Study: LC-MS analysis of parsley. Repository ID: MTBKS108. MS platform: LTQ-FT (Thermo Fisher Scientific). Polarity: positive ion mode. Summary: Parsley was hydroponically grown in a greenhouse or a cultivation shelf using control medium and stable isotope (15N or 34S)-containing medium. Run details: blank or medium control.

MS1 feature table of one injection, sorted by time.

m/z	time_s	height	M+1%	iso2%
552.5319	1221	5.7e3	-	-
172.1694	1221	5.7e3	-	-
442.0290	1221	4.2e3	-	-
650.0305	1223	9.3e3	-	-
480.4638	1223	7.3e3	-	-
613.9206	1223	7.3e3	-	-
690.6557	1223	6.5e3	-	-
266.2324	1223	6.5e3	-	-
850.0282	1223	4.9e3	-	-
526.1944	1228	6.7e3	-	-
650.0012	1228	6.6e3	-	-
304.2479	1230	7.9e3	22	-
1381.2166	1232	5.2e3	-	-
526.2095	1234	7.8e3	-	-
650.0215	1234	6.9e3	-	-
480.4533	1234	5.9e3	-	-
690.6438	1234	5.8e3	-	-
249.2058	1236	8.1e3	-	-
650.0096	1239	7.4e3	-	-
526.2001	1239	6.9e3	-	-
480.4425	1239	5.7e3	-	-
552.5100	1239	4.2e3	-	-
581.5851	1241	8.1e3	-	-
613.8985	1241	5.5e3	-	-
736.6711	1241	5.3e3	-	-
690.6323	1241	5.1e3	-	-
392.2872	1250	4.7e3	-	-
613.9129	1250	4.5e3	-	-
526.2185	1252	7.0e3	-	-
650.0253	1252	6.1e3	-	-
552.5229	1252	4.4e3	-	-
304.2479	1254	7.3e3	-	-
581.5908	1254	7.3e3	-	-
480.4467	1257	5.6e3	-	-
650.0145	1261	8.0e3	-	-
736.6792	1261	5.7e3	-	-
552.5156	1261	5.3e3	-	-
581.6000	1263	8.7e3	-	-
442.0186	1263	4.5e3	-	-
650.0482	1268	5.1e3	-	-
